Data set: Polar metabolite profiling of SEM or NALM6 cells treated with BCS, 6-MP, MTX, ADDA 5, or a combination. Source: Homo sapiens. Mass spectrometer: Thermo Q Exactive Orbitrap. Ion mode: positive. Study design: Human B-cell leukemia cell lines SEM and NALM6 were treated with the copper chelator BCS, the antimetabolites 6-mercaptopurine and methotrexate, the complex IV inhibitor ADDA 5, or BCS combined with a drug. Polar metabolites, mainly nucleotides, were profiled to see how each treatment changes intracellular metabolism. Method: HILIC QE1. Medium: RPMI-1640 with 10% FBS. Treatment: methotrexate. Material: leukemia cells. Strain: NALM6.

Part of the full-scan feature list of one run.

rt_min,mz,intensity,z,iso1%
8.85,88.039,1.3e6,-,-
8.85,688.134,1.2e6,-,-
8.85,413.064,1.1e6,1,19
8.88,196.060,4.8e6,1,9
8.88,321.092,3.8e6,1,11
8.88,180.065,2.0e6,1,12
8.88,214.070,1.6e6,1,13
8.88,397.069,1.1e6,1,21
8.93,329.061,1.6e6,1,15
8.99,162.055,2.8e6,-,-
9.01,250.092,6.7e6,1,10
9.01,275.087,2.6e6,1,11
9.04,120.065,4.0e6,-,-
9.07,102.055,2.0e6,-,-
9.07,125.084,1.8e6,-,-
9.09,166.071,1.7e8,1,5
9.12,112.039,1.7e6,-,-
9.12,166.063,1.5e6,-,-
9.12,124.082,1.5e6,-,-
9.15,98.071,6.3e6,-,-
9.15,99.079,2.9e6,-,-
9.15,320.108,2.7e6,1,11
9.17,166.071,1.8e8,1,6
9.17,120.065,5.1e6,1,5
9.20,148.060,1.9e7,-,-
9.20,428.036,2.0e6,1,10
9.20,128.034,1.1e6,-,-
9.23,608.088,3.6e6,1,21
9.23,100.063,1.6e6,-,-
9.25,165.087,1.2e6,1,9
9.31,125.084,1.8e6,-,-
9.31,131.034,1.1e6,-,-
9.33,293.097,2.8e6,1,10
9.33,112.039,2.5e6,-,-
9.33,204.086,1.4e6,1,8
9.36,210.060,2.6e6,1,7
9.36,350.071,1.8e6,1,17
9.36,192.050,1.5e6,-,-
9.36,258.060,1.4e6,1,10
9.39,98.071,4.1e6,-,-
9.41,102.055,3.8e6,-,-
9.41,124.082,1.2e6,-,-
9.44,191.066,2.0e6,1,8
9.44,253.104,1.4e6,1,23
9.44,231.097,1.2e6,1,9
9.47,204.050,2.2e6,1,8
9.57,263.123,1.1e6,-,-
9.60,125.084,1.6e6,1,7
9.87,125.084,1.6e6,-,-
9.90,347.071,3.4e6,1,12
9.90,369.053,1.6e6,1,13
9.98,125.084,1.5e6,-,-
10.11,340.087,6.7e6,1,11
10.11,102.055,1.2e6,-,-
10.11,313.066,1.2e6,1,11
10.17,210.060,4.7e6,1,6
10.25,136.061,2.8e6,-,-
10.27,405.009,1.8e6,1,10
10.33,508.002,1.0e7,1,12
10.33,529.970,2.4e6,1,27
10.36,570.998,1.8e6,1,32
10.38,136.061,3.2e6,1,6
10.41,348.070,1.7e6,1,10
10.41,428.036,1.3e6,1,14
10.62,125.084,1.3e6,-,-
10.62,124.082,1.1e6,-,-
10.65,98.071,3.7e6,-,-
10.76,100.063,2.2e6,-,-
10.92,236.124,1.3e6,1,9
11.00,164.067,1.5e6,-,-
11.06,364.098,3.1e6,1,13
11.06,125.084,1.1e6,-,-
11.06,165.088,1.1e6,-,-
11.30,180.086,3.7e6,-,-
11.33,118.086,3.5e6,-,-
11.33,162.076,3.0e6,1,7
11.33,74.096,1.4e6,-,-
11.52,484.975,2.3e6,1,12
11.52,364.098,2.0e6,1,14
11.52,502.002,1.2e6,1,12
11.68,98.071,3.1e6,-,-
11.71,125.084,1.1e6,-,-
11.82,100.063,1.2e6,1,5
11.87,483.991,1.2e6,1,11
12.01,125.084,1.2e6,-,-
12.09,118.086,3.3e6,-,-
12.11,74.096,1.2e6,-,-
12.33,98.071,3.4e6,-,-
12.55,136.062,1.6e6,-,-
12.55,363.055,1.2e6,1,15
12.55,125.084,1.1e6,-,-
12.58,184.108,1.7e6,-,-
12.58,100.063,1.5e6,-,-
12.58,74.096,1.4e6,-,-
12.77,100.063,1.3e6,-,-
12.79,124.087,1.2e8,1,0
12.79,125.084,1.2e6,-,-
12.96,118.086,4.1e6,-,-
13.07,98.071,3.0e6,-,-
13.07,125.084,1.1e6,-,-
13.34,118.086,3.6e6,-,-
13.42,99.079,1.9e6,-,-
13.42,74.096,1.1e6,-,-
13.45,118.086,4.1e6,-,-
13.47,344.058,5.8e6,1,11
13.50,322.076,7.9e6,1,12
13.64,136.062,1.3e6,-,-
13.69,74.096,1.2e6,-,-
13.72,124.087,8.6e7,1,0
13.72,136.062,1.4e6,-,-
13.83,125.084,1.2e6,-,-
13.88,98.071,2.3e6,-,-
13.94,118.086,3.8e6,-,-
14.10,175.119,1.7e7,1,7
14.10,185.127,5.6e6,-,-
14.10,118.086,4.2e6,-,-
14.27,136.062,1.2e6,-,-
14.54,98.071,2.1e6,-,-
14.59,136.062,1.2e6,-,-
14.62,101.071,1.4e6,-,-
14.62,74.096,1.2e6,-,-
14.70,101.071,1.5e6,-,-
14.73,118.086,3.9e6,-,-
14.92,98.071,1.9e6,-,-
15.03,125.090,3.7e6,-,-
15.03,98.071,1.4e6,-,-
15.09,101.071,3.4e6,1,4
15.31,124.087,5.3e7,-,-
15.39,98.071,1.2e6,-,-
15.44,118.086,4.2e6,-,-
15.55,98.071,1.2e6,-,-
16.07,171.149,1.8e6,-,-
16.29,118.086,3.9e6,-,-
16.92,163.071,1.1e6,1,5
17.31,165.087,5.1e6,-,-
17.42,165.087,7.1e6,-,-
